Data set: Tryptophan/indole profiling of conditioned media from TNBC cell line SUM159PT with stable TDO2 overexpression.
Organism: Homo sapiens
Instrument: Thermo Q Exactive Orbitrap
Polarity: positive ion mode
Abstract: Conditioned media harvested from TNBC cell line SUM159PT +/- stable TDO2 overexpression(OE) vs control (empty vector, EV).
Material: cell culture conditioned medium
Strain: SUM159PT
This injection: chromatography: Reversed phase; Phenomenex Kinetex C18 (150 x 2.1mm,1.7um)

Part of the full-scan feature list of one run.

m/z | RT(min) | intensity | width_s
389.203 | 1.13 | 4.4e4 | 2
121.971 | 1.13 | 1.2e4 | 2
137.082 | 1.13 | 1.2e4 | 3
201.073 | 1.14 | 4.8e4 | 2
159.076 | 1.14 | 2.7e4 | 3
128.082 | 1.14 | 1.4e4 | 5
110.071 | 1.14 | 1.2e4 | 3
283.128 | 1.15 | 5.0e4 | 2
334.160 | 1.15 | 1.5e5 | 2
293.097 | 1.15 | 9.7e4 | 21
356.009 | 1.15 | 5.3e4 | 17
114.558 | 1.15 | 3.8e4 | 15
124.041 | 1.15 | 3.1e4 | 10
372.022 | 1.15 | 2.4e4 | 22
378.041 | 1.15 | 1.6e4 | 8
199.133 | 1.15 | 1.4e4 | 3
268.104 | 1.15 | 1.3e4 | 5
245.149 | 1.16 | 1.5e5 | 2
94.546 | 1.16 | 9.8e4 | 5
110.023 | 1.16 | 1.8e4 | 4
107.040 | 1.16 | 1.2e4 | 3
118.090 | 1.16 | 9.9e3 | 5
294.144 | 1.17 | 1.3e5 | 2
385.219 | 1.17 | 6.3e4 | 2
218.102 | 1.17 | 3.4e4 | 2
91.524 | 1.17 | 1.9e4 | 20
252.109 | 1.17 | 1.4e5 | 2
196.600 | 1.17 | 3.6e4 | 2
113.034 | 1.17 | 2.9e4 | 4
153.127 | 1.17 | 2.8e4 | 44
240.084 | 1.17 | 1.7e4 | 2
394.164 | 1.17 | 1.6e4 | 2
169.960 | 1.17 | 1.1e4 | 4
122.547 | 1.18 | 5.2e5 | 5
110.522 | 1.18 | 2.0e5 | 4
200.091 | 1.18 | 6.8e4 | 3
123.049 | 1.18 | 4.9e4 | 5
110.016 | 1.18 | 1.8e4 | 19
92.071 | 1.18 | 1.4e4 | 4
136.112 | 1.18 | 1.2e4 | 8
369.024 | 1.19 | 1.6e4 | 18
307.678 | 1.20 | 1.1e5 | 3
231.084 | 1.20 | 5.9e4 | 2
191.091 | 1.20 | 3.7e4 | 2
126.989 | 1.20 | 1.2e4 | 3
311.123 | 1.20 | 5.6e5 | 2
298.113 | 1.20 | 1.4e5 | 3
152.057 | 1.20 | 1.1e5 | 2
293.112 | 1.20 | 1.1e5 | 2
100.112 | 1.20 | 7.6e4 | 2
151.061 | 1.20 | 4.1e4 | 2
187.097 | 1.20 | 2.3e4 | 2
195.610 | 1.20 | 2.1e4 | 2
140.951 | 1.20 | 1.5e4 | 18
276.144 | 1.22 | 5.0e4 | 2
362.155 | 1.22 | 2.3e4 | 2
100.014 | 1.22 | 1.8e4 | 19
88.525 | 1.22 | 1.7e4 | 5
370.023 | 1.22 | 1.6e4 | 15
199.996 | 1.22 | 1.6e4 | 27
118.032 | 1.22 | 1.6e4 | 18
294.000 | 1.22 | 1.5e4 | 3
192.990 | 1.22 | 1.3e4 | 11
145.097 | 1.22 | 1.2e4 | 6
185.984 | 1.22 | 1.1e4 | 3
82.537 | 1.22 | 6.2e5 | 21
85.076 | 1.22 | 4.4e5 | 43
160.076 | 1.22 | 2.5e5 | 2
199.029 | 1.22 | 1.6e5 | 38
371.019 | 1.22 | 1.4e5 | 22
337.014 | 1.22 | 5.7e4 | 21
267.133 | 1.22 | 5.5e4 | 2
114.967 | 1.22 | 3.5e4 | 36
125.060 | 1.22 | 1.9e4 | 38
109.515 | 1.22 | 1.9e4 | 4
194.096 | 1.22 | 1.8e4 | 20
130.097 | 1.22 | 1.7e4 | 36
252.174 | 1.22 | 1.6e4 | 13
184.961 | 1.22 | 1.3e4 | 8
87.092 | 1.23 | 1.4e5 | 44
139.050 | 1.23 | 1.0e5 | 13
111.968 | 1.23 | 7.0e4 | 48
347.012 | 1.23 | 5.9e4 | 25
103.087 | 1.23 | 5.6e4 | 41
199.108 | 1.23 | 4.6e4 | 2
207.985 | 1.23 | 3.7e4 | 40
90.008 | 1.23 | 1.9e4 | 8
125.107 | 1.23 | 1.8e4 | 22
104.034 | 1.23 | 1.4e4 | 6
110.071 | 1.23 | 1.3e4 | 5
133.927 | 1.23 | 1.3e4 | 5
200.991 | 1.23 | 1.2e4 | 5
131.011 | 1.23 | 1.2e4 | 5
101.509 | 1.24 | 1.5e4 | 9
105.520 | 1.24 | 1.1e4 | 5
354.115 | 1.24 | 3.2e5 | 2
247.128 | 1.24 | 1.5e5 | 2
177.561 | 1.24 | 3.9e4 | 2
154.558 | 1.25 | 1.1e5 | 2
245.099 | 1.25 | 2.4e4 | 3
